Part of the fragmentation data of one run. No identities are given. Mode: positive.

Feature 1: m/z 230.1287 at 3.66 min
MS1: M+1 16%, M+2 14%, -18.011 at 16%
m/z: 56.9651 91.0584 92.0616 98.9761 100.9941 107.9864 110.9773 115.0182 118.0707 119.0761 128.9878 139.0172 156.0443 184.0984
Height: 0.30 0.17 0.03 0.75 0.37 0.03 0.03 0.03 0.78 0.86 0.08 0.06 1.00 0.08

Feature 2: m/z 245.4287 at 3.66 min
m/z: 57.0733 60.0860 85.0302 98.9789 144.1053
Height: 0.02 0.03 1.00 0.02 0.02

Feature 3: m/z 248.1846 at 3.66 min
m/z: 45.0494 46.0501 49.9349 57.0351 58.0768 59.0771 60.0838 61.0869 85.0289 86.0362 87.0350 99.0223 146.1097 244.9751
Height: 0.03 0.03 0.03 0.05 0.03 0.03 0.08 0.03 1.00 0.54 0.95 0.03 0.05 0.05

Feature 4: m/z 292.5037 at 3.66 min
m/z: 47.9110 72.1070 85.0328 86.0206 87.0376 89.0420 95.0164 101.0661 111.0261 130.0226 133.9833 138.8599 145.1870 147.9655
Height: 1.00 1.00 1.00 1.00 1.00 1.00 1.00 1.00 1.00 1.00 1.00 1.00 1.00 1.00

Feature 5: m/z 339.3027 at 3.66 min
m/z: 67.0541 69.0738 74.9338 82.0006 83.0859 93.0716 97.1045 98.9775 109.1006 121.1075 191.9936 210.0110 238.0020 256.9837
Height: 0.16 0.16 0.21 0.16 0.30 0.16 0.16 0.16 0.21 0.21 0.28 0.16 1.00 0.16

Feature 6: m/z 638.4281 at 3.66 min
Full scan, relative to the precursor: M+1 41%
m/z: 81.9637 86.0988 95.1301 109.1021 121.1090 124.0356 140.8293 184.0793 200.0586 202.0533 208.2043 228.9958 458.2041 638.4303
Height: 0.07 0.13 0.07 0.07 0.13 0.07 0.07 1.00 0.07 0.07 0.07 0.07 0.13 0.39

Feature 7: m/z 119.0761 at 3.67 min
m/z: 41.0405 41.9504 43.0461 44.0215 54.0431 59.0533 65.0451 66.9275 77.0446 85.9776 91.0557 92.0575 104.0534 117.0619
Height: 0.17 0.17 0.20 0.17 0.40 0.20 0.20 0.20 0.20 0.20 1.00 0.60 0.40 0.40

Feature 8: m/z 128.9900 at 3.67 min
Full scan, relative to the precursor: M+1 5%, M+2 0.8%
m/z: 41.0414 43.0203 44.0514 51.0453 56.0502 56.9651 79.9657 81.0477 82.0566 83.0616 84.0804 85.0795 95.0644 126.0077
Height: 0.08 0.08 0.17 0.08 0.25 1.00 0.08 0.08 0.17 0.08 0.81 0.08 0.08 0.08

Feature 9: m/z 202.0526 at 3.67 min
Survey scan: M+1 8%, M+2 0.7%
m/z: 91.0557 117.0589 118.0676 119.0761 139.0172 156.0443
Height: 0.10 0.02 0.57 0.57 0.02 1.00

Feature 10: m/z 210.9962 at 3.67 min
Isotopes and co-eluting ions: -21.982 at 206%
m/z: 56.9651 91.0557 100.9927 110.9758 118.0691 119.0776 128.9878 139.0172 156.0425
Height: 1.00 0.05 0.70 0.03 0.23 0.31 0.20 0.03 0.53

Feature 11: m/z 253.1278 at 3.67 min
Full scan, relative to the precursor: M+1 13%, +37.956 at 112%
m/z: 56.9662 93.0770 100.9927 103.0580 110.9758 120.0827 128.9942 129.9921
Height: 0.12 0.03 0.08 0.07 0.03 1.00 0.07 0.04

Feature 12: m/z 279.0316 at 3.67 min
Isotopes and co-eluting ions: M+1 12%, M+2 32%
m/z: 57.0712 74.9314 81.9993 120.0858 121.0317 147.9621 149.0273 191.9897 201.0537
Height: 0.10 0.09 0.02 0.02 0.02 0.02 1.00 0.04 0.15

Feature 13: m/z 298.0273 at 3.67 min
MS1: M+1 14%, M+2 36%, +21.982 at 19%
m/z: 56.9662 57.0702 74.9326 76.9299 81.9981 98.9789 117.9775 136.0670 149.0290 191.9936 210.0049 223.9854 238.0042 279.1160
Height: 0.53 0.12 0.83 0.08 1.00 0.95 0.16 0.16 0.16 0.48 0.16 0.12 0.56 0.16

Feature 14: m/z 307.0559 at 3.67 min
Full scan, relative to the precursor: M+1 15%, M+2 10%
m/z: 74.9387 82.0006 86.0362 91.9146 98.9859 128.9862 136.0703 152.9124 162.0721 174.0436 175.0072 177.1312 191.9936 298.3635
Height: 0.33 0.33 0.33 0.33 0.33 0.33 0.33 0.33 0.33 0.33 0.67 0.33 1.00 0.67

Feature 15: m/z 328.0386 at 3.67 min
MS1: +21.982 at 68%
m/z: 60.0576 70.0690 74.9314 81.9968 86.0988 98.9943 116.0756 191.9936 196.9480 198.9668 204.0037 214.9603 215.1499 238.0020
Height: 0.19 0.28 0.28 0.19 0.19 0.19 0.28 0.47 0.19 0.28 0.19 1.00 0.19 0.93

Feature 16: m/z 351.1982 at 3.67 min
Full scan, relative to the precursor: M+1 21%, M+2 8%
m/z: 122.0745 126.0424 152.0638 156.0531 212.1160 230.1307 237.9998 333.1859
Height: 0.28 0.04 0.04 0.06 1.00 0.39 0.02 0.04

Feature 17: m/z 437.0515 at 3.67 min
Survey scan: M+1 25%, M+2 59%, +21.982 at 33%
m/z: 74.9326 122.0698 154.0441 172.0101 210.0029 212.1221 230.1307 237.9998 256.0181 317.0003 347.0043 396.0010 419.0413 437.0500
Height: 0.06 0.06 0.06 0.06 0.09 0.22 0.11 1.00 0.09 0.09 0.09 0.11 0.11 0.43

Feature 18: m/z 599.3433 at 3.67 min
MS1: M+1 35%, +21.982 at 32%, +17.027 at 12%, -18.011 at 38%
m/z: 83.0872 93.9699 97.1073 109.1050 124.8681 154.0389 155.0120 189.8827 191.9819 200.0526 238.0020 339.3011 415.3154 437.0500
Height: 0.08 0.04 0.04 0.04 0.04 0.04 0.08 0.04 0.04 0.04 0.08 1.00 0.08 0.12

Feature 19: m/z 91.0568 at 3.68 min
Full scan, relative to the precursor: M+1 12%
m/z: 40.0491 40.9641 41.9959 43.0581 45.0513 48.9025 49.0451 51.9267 53.0446 53.8965 55.9545 62.0219 65.0383 82.8760
Height: 0.43 0.50 0.43 0.43 0.43 0.43 0.43 0.43 0.43 0.43 0.43 0.50 1.00 0.50

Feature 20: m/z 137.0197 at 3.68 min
m/z: 55.0312 61.0539 65.0406 67.0345 75.0251 82.0388 93.0310 94.0681 101.0407 102.0504 110.0392 119.0393 120.0396 129.0485
Height: 0.17 0.17 0.17 0.17 0.34 0.34 0.34 0.67 0.34 0.50 0.50 0.34 1.00 0.34

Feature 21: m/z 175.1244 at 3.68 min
m/z: 43.0553 54.9853 60.0587 65.9904 70.0666 71.0524 72.9976 74.0738 82.0414 84.0894 86.0988 98.9789 130.1028 132.0496
Height: 0.07 0.07 0.11 0.04 1.00 0.04 0.04 0.04 0.04 0.04 0.14 0.04 0.11 0.07

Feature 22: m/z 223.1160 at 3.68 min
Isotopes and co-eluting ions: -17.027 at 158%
m/z: 54.9843 56.9672 79.0572 82.9988 93.0703 98.9762 99.9840 103.0566 105.0695 107.0537 120.0827 131.0535 141.0428 149.0256
Height: 0.11 0.06 0.11 0.11 0.11 0.56 0.11 0.28 0.11 0.17 1.00 0.17 0.17 0.17

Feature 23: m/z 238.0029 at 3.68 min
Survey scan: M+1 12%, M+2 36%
m/z: 46.0663 56.9662 57.0712 59.0501 74.9302 82.0006 84.0082 86.0988 87.0442 97.9400 98.9803 111.9536 125.0740 126.0945
Height: 0.20 0.20 0.10 0.20 1.00 0.20 0.20 0.10 0.20 0.10 0.10 0.30 0.20 0.20

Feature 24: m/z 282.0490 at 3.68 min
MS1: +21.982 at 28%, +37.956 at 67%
m/z: 72.0450 73.0084 74.9363 76.9287 81.0793 103.0566 122.9799 136.0670 150.9723 154.0442 168.9897 194.9964 221.0254 236.0461
Height: 0.11 0.11 0.11 0.11 0.11 0.22 0.22 0.33 1.00 0.22 0.22 0.22 0.22 0.33

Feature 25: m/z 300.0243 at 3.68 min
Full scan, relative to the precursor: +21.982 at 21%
m/z: 45.0315 56.9694 76.9312 81.9968 89.0765 98.9859 103.9531 119.0838 122.9627 174.0325 193.9968 212.0035 220.1466 240.0096
Height: 0.25 0.25 1.00 0.75 0.25 0.50 0.25 0.25 0.25 0.75 0.75 0.50 0.50 0.50

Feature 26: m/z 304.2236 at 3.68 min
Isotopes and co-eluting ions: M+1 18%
m/z: 60.0827 83.0872 85.0289 97.1059 103.0424 125.0991 144.1053 145.0550 304.2230
Height: 0.11 0.03 1.00 0.03 0.04 0.06 0.03 0.04 0.12

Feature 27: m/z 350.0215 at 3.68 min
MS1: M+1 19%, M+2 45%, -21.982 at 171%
m/z: 60.0827 72.0807 85.0289 98.9887 126.9038 145.0533 147.0898 151.9703 153.0029 154.0494 196.0162 199.0759 277.9996 304.2254
Height: 0.15 0.08 1.00 0.15 0.08 0.08 0.08 0.15 0.08 0.08 0.08 0.08 0.23 0.15

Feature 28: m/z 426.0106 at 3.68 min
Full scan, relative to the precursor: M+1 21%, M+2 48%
m/z: 111.0454 112.9222 151.9651 169.1596 187.8336 191.7756 245.9352 277.9926 299.9971 300.9935 337.9900 353.9819 365.9832 426.0062
Height: 0.20 0.20 0.20 0.20 0.20 0.20 0.40 0.40 0.60 0.40 0.40 1.00 0.60 0.60

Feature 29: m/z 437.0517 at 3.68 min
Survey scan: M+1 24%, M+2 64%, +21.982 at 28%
m/z: 74.9302 81.9968 172.0065 191.9976 194.0125 210.0110 214.9645 219.9861 237.9977 256.0182 270.9750 312.0307 395.9872 437.0501
Height: 0.15 0.10 0.15 0.20 0.10 0.15 0.10 0.10 1.00 0.10 0.20 0.10 0.15 0.49

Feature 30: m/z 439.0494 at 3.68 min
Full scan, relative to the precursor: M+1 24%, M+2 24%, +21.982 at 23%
m/z: 70.0678 74.9351 76.9275 81.9968 172.0102 191.9917 212.0035 221.9896 238.0021 240.0031 380.0343 397.9781 437.0472 439.0473
Height: 0.28 0.14 0.14 0.28 0.28 0.28 0.28 0.28 0.78 1.00 0.28 0.28 0.28 0.85

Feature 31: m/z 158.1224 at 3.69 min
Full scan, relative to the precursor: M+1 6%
m/z: 56.0524 57.9355 58.0650 70.0690 71.0749 72.0819 85.0873 86.0988 98.1001 98.9775 99.9826 102.0590 113.0642 158.1263
Height: 0.18 0.12 0.24 0.12 0.12 0.12 0.12 0.24 0.64 0.12 0.12 1.00 0.12 0.91

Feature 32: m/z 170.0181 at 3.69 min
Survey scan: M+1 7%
m/z: 56.9662 68.0498 83.0603 96.0714 100.9941 109.0801 110.0701 124.0920
Height: 1.00 0.02 0.04 0.02 0.09 0.02 0.02 0.04

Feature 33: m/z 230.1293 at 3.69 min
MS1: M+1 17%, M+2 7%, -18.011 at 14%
m/z: 56.9651 71.0524 81.9383 84.0430 84.9978 98.9762 100.9913 102.9069 106.9665 116.9905 126.0409 128.9879 143.0058 184.0965
Height: 0.56 0.02 0.02 0.02 0.05 1.00 0.57 0.02 0.05 0.05 0.05 0.17 0.05 0.05

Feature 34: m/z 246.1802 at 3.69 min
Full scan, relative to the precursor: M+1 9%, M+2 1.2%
m/z: 57.0712 60.0816 85.0302
Height: 0.02 0.03 1.00

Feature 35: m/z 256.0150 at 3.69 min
m/z: 60.0805 85.0302
Height: 0.03 1.00

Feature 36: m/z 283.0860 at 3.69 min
m/z: 82.0286 100.0219 112.0428 136.0654 140.0731 150.0567 178.0752 182.0353 184.0526 266.0950
Height: 0.03 0.03 0.02 1.00 0.06 0.06 0.04 0.02 0.02 0.02

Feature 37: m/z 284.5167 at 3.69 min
m/z: 70.0337 71.0156 88.0422 89.0977 101.0223 112.0458 122.0652 136.0654 137.0705 140.0731 148.0630 151.0621 230.0775 267.0496
Height: 0.05 0.05 0.05 0.05 0.05 0.05 0.05 1.00 0.27 0.16 0.11 0.16 0.11 0.11

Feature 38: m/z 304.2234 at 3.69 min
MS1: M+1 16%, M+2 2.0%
m/z: 60.0849 83.0872 85.0302 97.1032 103.0410 125.0976 144.1070 145.0533 227.1345 304.2254
Height: 0.13 0.03 1.00 0.07 0.05 0.11 0.04 0.08 0.04 0.09

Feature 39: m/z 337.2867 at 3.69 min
m/z: 55.0583 67.0541 74.9326 79.0572 81.0780 83.0962 85.0341 89.9527 95.0849 154.0913 182.0884 191.9976 237.9977 304.2279
Height: 0.33 0.67 1.00 0.33 0.33 0.33 1.00 0.33 0.33 1.00 1.00 0.67 0.67 0.67

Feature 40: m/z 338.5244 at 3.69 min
m/z: 74.9326 76.9990 81.9981 88.9545 91.8608 98.9775 190.0203 191.9995 203.9717 238.0042 256.0182 256.9702 258.0121 298.0287
Height: 0.23 0.08 0.31 0.08 0.16 0.23 0.16 0.23 0.16 1.00 0.23 0.42 0.16 0.16

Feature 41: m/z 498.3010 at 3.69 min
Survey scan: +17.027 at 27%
m/z: 83.9606 88.0436 155.0208 165.8402 202.0034 202.1533 238.0064 238.1864 239.0004 313.2856 326.2932 393.2540 445.5141 457.0287
Height: 0.09 0.19 0.19 0.09 0.09 0.09 0.09 0.09 0.09 1.00 0.19 0.19 0.19 0.19

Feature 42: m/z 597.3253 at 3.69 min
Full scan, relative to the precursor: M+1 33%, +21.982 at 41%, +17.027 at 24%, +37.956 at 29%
m/z: 41.0135 73.0469 113.8381 153.8471 197.8267 204.8719 261.0391 275.7710 303.9167 311.3831 313.2906 337.2824 384.1963 570.8792
Height: 0.25 0.25 0.25 0.25 0.25 0.25 0.25 0.25 0.50 0.25 0.50 1.00 0.25 0.50

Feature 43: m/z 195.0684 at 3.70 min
m/z: 40.9893 51.0112 67.0046 71.9532 76.8757 82.0159 85.0160 92.0414 95.0028 100.0290 113.0164 123.0095 136.0327 151.0189
Height: 0.09 0.19 0.19 0.09 0.09 0.82 0.38 0.19 0.47 0.09 0.19 1.00 0.38 0.19

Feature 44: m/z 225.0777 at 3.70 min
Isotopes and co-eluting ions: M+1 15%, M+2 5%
m/z: 70.0725 82.0656 82.9989 86.0089 96.0852 101.0082 101.9540 109.0816 111.0069 124.0310 153.0551 179.0687 180.0800 225.0763
Height: 0.02 0.03 0.07 0.02 0.03 0.04 0.03 0.02 0.02 0.02 0.24 0.04 0.02 1.00

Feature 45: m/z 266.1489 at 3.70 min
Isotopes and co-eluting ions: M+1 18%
m/z: 60.0827 85.0303 105.0364 136.0638 144.1053 148.0664 207.0704
Height: 0.04 1.00 0.06 0.03 0.03 0.02 0.02

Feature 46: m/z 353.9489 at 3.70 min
m/z: 47.0560 55.0447 70.0031 77.1088 112.9701 130.0723 152.0778 154.9298 156.9146 159.8772 184.9518 285.9168 340.9211 341.9157
Height: 0.33 0.33 0.33 0.33 0.33 0.67 0.67 0.33 0.33 0.33 0.33 1.00 0.67 0.67

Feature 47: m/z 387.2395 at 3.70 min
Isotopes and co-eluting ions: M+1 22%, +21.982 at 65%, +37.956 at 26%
m/z: 62.9272 72.0844 84.0856 123.9434 129.1076 136.0687 137.0442 147.0762 157.1030 175.1058 184.9422 199.1454 211.1634 213.1264
Height: 0.15 1.00 0.15 0.15 0.15 0.15 0.15 0.15 0.30 0.15 0.15 0.15 0.15 0.30

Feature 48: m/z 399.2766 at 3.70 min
m/z: 70.0667 72.0820 81.9701 111.0499 129.0645 130.0643 155.0873 222.9267 226.9588 244.9819 256.9703 286.9848 316.9930 338.9648
Height: 0.11 0.21 0.11 0.11 0.21 0.11 0.11 0.21 0.42 0.32 0.42 0.21 1.00 0.21

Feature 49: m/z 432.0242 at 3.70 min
m/z: 72.0820 117.9333 175.1095 188.0726 199.1097 213.1223 225.1227 241.0057 244.0281 256.9680 284.2249 284.9291 289.9589 297.9487
Height: 1.00 1.00 1.00 1.00 1.00 1.00 1.00 1.00 1.00 1.00 1.00 1.00 1.00 1.00

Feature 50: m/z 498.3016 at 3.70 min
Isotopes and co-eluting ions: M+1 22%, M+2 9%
m/z: 83.0872 88.0396 155.0173 211.1552 221.2344 267.2954 283.1668 290.2461 296.2772 313.2832 326.2805 347.9398 393.2708 457.0349
Height: 0.29 0.29 0.44 0.15 0.15 0.15 0.15 0.15 0.15 1.00 0.29 0.15 0.15 0.29

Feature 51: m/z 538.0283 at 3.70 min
m/z: 130.0515 147.0728 200.0428 281.0613 282.0612 283.0557 299.0802 301.0741 321.1300 351.9701 417.0530 447.9856 478.0008 505.1377
Height: 0.25 0.50 0.25 1.00 0.50 1.00 0.50 0.50 0.50 1.00 0.75 0.50 1.00 0.50

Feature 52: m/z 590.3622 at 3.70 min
m/z: 44.9486 97.0810 164.8770 225.9902 227.1071 246.2880 313.2932 340.1924 358.2146 400.1736 409.1694 470.9538 484.5431 486.0601
Height: 0.25 0.25 0.25 0.25 0.25 0.25 1.00 0.25 0.25 0.25 0.25 0.25 0.25 0.25

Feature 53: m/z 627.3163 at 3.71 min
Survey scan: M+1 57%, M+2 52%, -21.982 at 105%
m/z: 47.9928 135.9032 155.0138 187.0794 213.1715 229.1576 293.2419 294.3452 311.2492 313.2882 317.0806 367.3450 373.1617 567.0444
Height: 0.33 0.33 0.33 0.33 0.33 0.33 0.67 0.33 0.67 1.00 0.33 0.67 0.33 0.67

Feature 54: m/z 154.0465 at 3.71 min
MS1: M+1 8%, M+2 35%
m/z: 42.0351 65.0383 75.0239 91.0557 92.0643 102.0491 104.0506 117.0620 118.0692 119.0777 125.0143 129.0454 137.0228 154.0460
Height: 0.03 0.07 0.03 0.55 0.06 0.06 0.07 0.07 0.82 1.00 0.04 0.04 0.04 0.06

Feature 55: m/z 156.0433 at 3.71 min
m/z: 56.0492 65.0383 72.0844 81.0452 82.0541 83.0591 91.0557 93.0486 101.0464 102.0491 104.0520 110.0731 118.0677 119.0777
Height: 0.07 0.07 0.07 0.07 0.23 0.16 0.53 0.10 0.07 0.07 0.07 0.16 0.57 1.00

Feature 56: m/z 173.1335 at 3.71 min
m/z: 41.0343 42.0332 43.0562 44.0514 55.0583 59.0609 69.0750 71.0642 73.0661 83.0014 86.0962 111.0084 118.0692 127.1288
Height: 0.04 0.32 0.08 0.25 0.08 0.08 0.12 0.12 0.08 0.08 1.00 0.08 0.08 0.12

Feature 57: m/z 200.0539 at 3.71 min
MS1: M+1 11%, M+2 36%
m/z: 91.0557 98.9790 118.0692 119.0777 137.0196 154.0477
Height: 0.13 0.11 0.56 0.65 0.03 1.00

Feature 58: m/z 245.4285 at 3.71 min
m/z: 57.0702 60.0816 85.0316 118.0677 119.0761 154.0460
Height: 0.03 0.04 1.00 0.04 0.07 0.04

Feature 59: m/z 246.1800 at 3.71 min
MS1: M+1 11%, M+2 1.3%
m/z: 60.0816 85.0316
Height: 0.03 1.00

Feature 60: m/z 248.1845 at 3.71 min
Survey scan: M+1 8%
m/z: 57.0702 60.0838 85.0303 86.0350 87.0351
Height: 0.02 0.04 1.00 0.08 0.11

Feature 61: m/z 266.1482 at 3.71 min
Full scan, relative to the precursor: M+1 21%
m/z: 60.0827 85.0303 105.0349 123.0469 134.0370 136.0687 144.1037
Height: 0.05 1.00 0.08 0.02 0.03 0.02 0.04

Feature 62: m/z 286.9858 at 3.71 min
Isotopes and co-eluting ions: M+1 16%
m/z: 56.0134 60.0795 77.0422 85.0303 98.9832 105.0392 112.9268 136.0687 154.9386 172.9608 196.9441 198.9649 214.9625 232.9729
Height: 0.04 0.04 0.04 1.00 0.08 0.08 0.16 0.12 0.24 0.08 0.08 0.16 0.28 0.08

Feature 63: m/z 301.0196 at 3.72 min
m/z: 45.0344 50.9821 122.9737 130.0130 136.0671 150.9758 157.0009 168.9861 182.9865 186.0831 210.9817 214.9646 228.9959 283.0486
Height: 0.17 0.17 0.20 0.20 0.20 0.60 0.20 0.20 0.80 0.20 1.00 0.20 0.20 0.20

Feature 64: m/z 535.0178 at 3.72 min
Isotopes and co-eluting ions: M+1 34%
m/z: 45.0589 93.1164 130.9087 136.8946 150.0620 185.0990 223.1428 252.1227 266.0745 354.9451 384.9625 402.9786 474.9944 535.0212
Height: 0.13 0.13 0.13 0.13 0.13 0.13 0.13 0.13 0.13 0.25 0.50 0.25 1.00 0.38

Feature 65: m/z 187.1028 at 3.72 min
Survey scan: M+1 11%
m/z: 46.0654 56.9641 57.0692 68.0151 81.0478 83.0912 85.0291 88.0252 95.0618 98.0083 98.9763 100.9999 104.0049 128.9896
Height: 0.08 1.00 0.16 0.08 0.08 0.08 0.71 0.08 0.08 0.12 0.08 0.12 0.08 0.12

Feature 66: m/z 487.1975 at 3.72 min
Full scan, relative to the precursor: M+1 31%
m/z: 112.0534 244.1030
Height: 1.00 0.08

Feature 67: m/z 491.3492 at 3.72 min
m/z: 60.0806 85.0316 112.0504 187.1084 229.0387 244.0965 246.1758 287.9072 359.0161 370.9934
Height: 0.03 0.05 0.37 0.05 0.03 0.06 1.00 0.03 0.03 0.03

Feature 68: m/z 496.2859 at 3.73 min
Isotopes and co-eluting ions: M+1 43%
m/z: 81.0718 83.0886 88.0410 97.1033 98.9847 106.0558 111.1196 112.0504 155.0175 237.2333 252.1899 253.1841 311.2694 324.2709
Height: 0.05 0.04 0.18 0.04 0.04 0.04 0.04 0.04 0.07 0.09 0.07 0.07 1.00 0.07

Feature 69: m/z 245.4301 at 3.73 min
m/z: 57.0724 60.0828 85.0303 112.0549 113.0568
Height: 0.02 0.02 1.00 0.22 0.07

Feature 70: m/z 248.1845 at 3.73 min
m/z: 57.0734 59.0772 60.0828 85.0303 86.0337 87.0338 113.0568 144.1089
Height: 0.02 0.02 0.12 1.00 0.41 0.48 0.03 0.02

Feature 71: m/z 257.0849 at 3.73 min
m/z: 42.0324 58.0673 85.0342 86.0364 87.0338 89.0593 96.9275 98.9791 107.0248 112.9299 138.9413 154.9370 156.9535 185.0323
Height: 0.05 0.05 0.10 0.10 0.16 0.05 0.05 1.00 0.05 0.10 0.10 0.10 0.10 0.10

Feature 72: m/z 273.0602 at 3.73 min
m/z: 47.9121 56.9641 70.0526 76.0905 98.9805 103.0040 104.8910 124.0734 132.9800 134.0616 150.0363 152.0779 176.1042 200.9823
Height: 1.00 0.50 0.50 0.50 0.50 0.50 0.50 0.50 0.50 1.00 0.50 1.00 1.00 1.00

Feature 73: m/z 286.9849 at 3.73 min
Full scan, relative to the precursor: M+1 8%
m/z: 81.0503 98.0515 98.9721 100.0713 112.9284 120.8603 122.0793 123.0938 136.0656 147.9623 154.9370 196.9463 198.9691 214.9607
Height: 0.06 0.06 0.06 0.06 0.12 0.06 0.12 0.06 0.06 0.12 1.00 0.19 0.31 0.43

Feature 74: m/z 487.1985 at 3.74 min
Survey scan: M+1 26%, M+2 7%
m/z: 112.0549 244.1052
Height: 1.00 0.07

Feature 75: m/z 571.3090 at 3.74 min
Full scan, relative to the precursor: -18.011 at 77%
m/z: 75.0666 97.1005 112.0519 113.9297 116.1379 134.0388 135.1148 146.9094 163.1584 237.2290 266.0862 311.2694 328.2283 450.9746
Height: 0.02 0.02 0.04 0.02 0.02 0.07 0.02 0.02 0.02 0.04 0.30 1.00 0.04 0.04

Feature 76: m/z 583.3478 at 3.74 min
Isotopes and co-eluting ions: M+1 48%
m/z: 71.0904 81.0680 83.0835 85.1003 95.0892 109.0288 155.0140 267.2797 311.2793 317.0784 341.3160 421.2889 429.3433 583.3479
Height: 0.06 0.06 0.06 0.06 0.08 0.06 0.64 0.28 0.11 0.14 1.00 0.32 0.20 0.08

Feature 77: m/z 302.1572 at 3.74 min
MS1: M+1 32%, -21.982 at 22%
m/z: 42.0342 59.0620 95.0301 112.0547
Height: 0.02 0.65 0.03 1.00

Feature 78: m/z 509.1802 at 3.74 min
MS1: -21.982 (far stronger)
m/z: 134.0370 266.0836
Height: 0.16 1.00

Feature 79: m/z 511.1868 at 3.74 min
m/z: 134.0386 149.1526 156.1075 244.1971 266.0859 267.0863 268.0933 338.0262 338.9803 360.9381 390.9748 420.9769 450.9889 471.2679
Height: 0.16 0.03 0.03 0.05 1.00 0.25 0.35 0.05 0.05 0.05 0.10 0.05 0.08 0.05

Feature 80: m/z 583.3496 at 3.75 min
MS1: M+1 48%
m/z: 81.0730 83.0872 95.0891 97.1032 98.9887 109.1021 155.0155 267.2793 317.0730 341.3182 411.3241 421.2884 429.3369 565.3321
Height: 0.03 0.03 0.03 0.05 0.03 0.03 0.77 0.16 0.11 1.00 0.04 0.17 0.14 0.09

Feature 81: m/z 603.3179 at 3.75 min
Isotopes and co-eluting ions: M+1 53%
m/z: 137.1331 149.1371 155.0138 226.1571 269.2404 287.2514 317.0805 335.0793 341.3260 342.3315 343.3203 361.2880 423.2984 603.3143
Height: 0.14 0.21 0.21 0.14 0.14 0.21 0.14 0.14 1.00 0.14 0.69 0.21 0.14 0.28

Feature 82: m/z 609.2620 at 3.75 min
m/z: 112.0533 170.9740 244.1027 280.9882 300.2065 342.7971 343.3256 429.1942 444.9833 447.1827 459.0169 465.2283 517.2148 607.3806
Height: 0.36 0.12 0.24 0.24 0.36 0.24 0.36 1.00 0.24 0.24 0.48 0.24 0.24 0.24

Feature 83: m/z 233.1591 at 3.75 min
m/z: 86.1027 98.9762 100.9927 102.9440 119.9503 127.0305 131.9963 134.1069 150.1876 151.8612 190.1501 207.0056 214.9666 216.0786
Height: 1.00 0.19 0.19 0.19 0.19 0.39 0.19 0.19 0.39 0.17 0.19 0.19 0.19 0.19

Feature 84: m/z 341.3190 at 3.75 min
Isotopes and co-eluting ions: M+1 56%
m/z: 46.0644 55.0572 57.0755 67.0529 69.0726 71.0879 81.0755 85.1054 86.1053 95.0891 98.9831 109.1036 214.9707 239.9987
Height: 0.33 0.33 0.67 0.33 0.33 1.00 0.67 0.33 0.33 1.00 0.67 0.67 0.67 0.67

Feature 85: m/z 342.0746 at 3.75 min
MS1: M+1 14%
m/z: 98.9803 99.0936 112.0577 149.9999 168.0137 182.9865 210.0233 210.9877 214.9645 222.0190 224.0401 229.0001 234.0273 238.0064
Height: 0.07 0.07 0.21 0.49 0.10 0.07 1.00 0.17 0.07 0.17 0.07 0.14 0.07 0.07

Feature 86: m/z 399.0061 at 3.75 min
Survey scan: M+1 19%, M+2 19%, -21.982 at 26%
m/z: 112.0518 149.9982 184.9498 210.0294 222.9329 226.9630 236.9409 244.9708 256.9702 266.9600 278.9565 286.1972 316.9954 338.9828
Height: 0.15 0.22 0.15 0.15 0.15 0.55 0.15 0.29 0.15 0.46 0.15 0.15 1.00 0.29

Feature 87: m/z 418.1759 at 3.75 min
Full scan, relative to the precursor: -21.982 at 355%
m/z: 51.0343 159.0608 175.1207 184.9575 226.9672 235.1876 244.9730 256.9792 271.1185 317.0004 317.1255 356.1932 374.1586 418.1759
Height: 0.07 0.14 0.14 0.14 0.21 0.14 0.21 0.21 0.14 1.00 0.27 0.21 0.21 0.39

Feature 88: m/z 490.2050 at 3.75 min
m/z: 61.9290 103.0752 107.0712 112.0533 113.0582 114.0586 115.0649 244.1093 245.1138 246.0961 293.2394 317.1281 404.8512 454.2569
Height: 0.06 0.12 0.06 1.00 0.54 0.18 0.06 0.12 0.12 0.12 0.12 0.12 0.12 0.12

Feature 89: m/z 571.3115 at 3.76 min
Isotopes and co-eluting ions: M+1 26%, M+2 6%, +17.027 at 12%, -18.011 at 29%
m/z: 83.0872 97.0838 112.0547 113.0612 131.1645 137.8714 155.0190 165.0611 190.1501 191.0096 208.2449 311.2665 450.9829 481.0073
Height: 0.06 0.06 0.19 0.06 0.06 0.06 0.06 0.06 0.06 0.06 0.06 1.00 0.19 0.13

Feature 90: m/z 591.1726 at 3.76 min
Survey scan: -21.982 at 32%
m/z: 44.9787 51.0263 52.9188 67.9570 94.0531 99.0978 112.0533 235.2630 244.1027 271.7019 311.2740 329.2446 338.9622 339.2701
Height: 0.06 0.06 0.06 0.06 0.06 0.06 1.00 0.06 0.17 0.06 0.11 0.06 0.06 0.11

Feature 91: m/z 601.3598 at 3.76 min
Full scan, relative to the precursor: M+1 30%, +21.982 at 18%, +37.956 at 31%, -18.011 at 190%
m/z: 99.0447 111.1210 112.0533 123.1202 155.0173 302.1577 317.0705 335.0844 341.3156 342.3264 421.2941 481.0011 565.3421 583.3471
Height: 0.03 0.03 0.03 0.03 0.27 0.04 0.09 0.07 1.00 0.06 0.14 0.06 0.08 0.06

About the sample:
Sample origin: Homo sapiens
Mass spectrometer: ABI Sciex 6600 TripleTOF
Material: breast cancer cells
Genotype: wild type
Strain: MCF-7
This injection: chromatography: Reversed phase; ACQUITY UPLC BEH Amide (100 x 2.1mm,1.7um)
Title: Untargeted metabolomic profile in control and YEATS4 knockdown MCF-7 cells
